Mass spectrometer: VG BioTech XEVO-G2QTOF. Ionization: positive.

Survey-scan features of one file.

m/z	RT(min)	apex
117.935	13.57	2.9e2
107.950	13.57	2.8e2
186.984	13.57	1.6e2
193.923	13.57	1.6e2
263.867	13.58	1.4e2
117.931	13.59	2.5e2
145.930	13.62	2.7e2
146.937	13.62	2.3e2
140.994	13.62	1.8e2
187.962	13.63	2.1e2
193.933	13.63	1.5e2
164.948	13.63	1.4e2
114.971	13.63	1.1e2
140.964	13.63	1.0e2
126.972	13.64	1.1e2
140.997	13.64	1.0e2
171.992	13.65	1.7e2
153.127	13.65	1.4e2
160.966	13.65	1.2e2
183.981	13.65	1.3e2
125.963	13.65	1.0e2
186.981	13.67	1.4e2
276.896	13.67	1.2e2
154.987	13.67	1.1e2
145.955	13.67	1.8e2
154.969	13.67	1.4e2
161.969	13.68	2.0e2
164.944	13.68	1.7e2
114.967	13.69	1.5e2
235.871	13.69	1.2e2
131.930	13.71	1.0e2
154.991	13.71	1.2e2
156.964	13.72	2.1e2
145.950	13.72	1.1e2
164.949	13.73	1.9e2
161.969	13.73	2.3e2
145.957	13.73	1.4e2
140.993	13.78	1.8e2
156.961	13.78	1.5e2
187.964	13.78	1.4e2
154.966	13.79	2.9e2
186.979	13.79	1.9e2
264.876	13.79	1.0e2
131.969	13.80	1.4e2
258.890	13.80	1.8e2
172.979	13.80	1.0e2
164.947	13.81	2.3e2
112.954	13.81	1.1e2
161.964	13.81	1.0e2
171.994	13.82	1.6e2
140.997	13.84	1.6e2
187.964	13.84	1.3e2
182.962	13.85	2.3e2
172.977	13.86	1.5e2
116.944	13.86	1.2e2
241.882	13.87	1.3e2
161.968	13.88	1.7e2
139.960	13.88	1.8e2
136.952	13.90	3.3e2
154.970	13.90	1.7e2
202.952	13.93	1.0e2
100.931	13.93	1.6e2
156.960	13.93	1.1e2
186.977	13.94	2.0e2
145.933	13.95	1.9e2
137.962	13.95	1.1e2
161.970	13.96	1.6e2
264.870	13.96	1.0e2
258.885	13.97	1.7e2
276.891	13.97	1.2e2
89.939	13.97	1.0e2
153.129	13.97	1.1e2
241.877	13.97	1.0e2
154.965	13.98	1.8e2
159.945	13.98	1.2e2
169.974	13.98	1.0e2
184.985	13.98	3.4e2
172.975	13.98	1.3e2
154.988	13.98	1.1e2
131.933	13.98	1.1e2
107.950	13.99	2.4e2
184.982	13.99	1.9e2
156.968	13.99	1.3e2
187.964	13.99	1.2e2
161.976	13.99	1.0e2
153.126	13.99	1.4e2
145.957	13.99	1.2e2
147.935	14.00	1.3e2
145.950	14.00	1.1e2
114.972	14.00	1.1e2
171.993	14.01	1.1e2
187.958	14.02	1.4e2
235.873	14.02	1.3e2
235.867	14.03	2.2e2
182.963	14.04	1.5e2
128.972	14.04	1.2e2
153.954	14.04	1.2e2
164.948	14.05	2.2e2
154.962	14.05	1.3e2
131.928	14.05	1.2e2
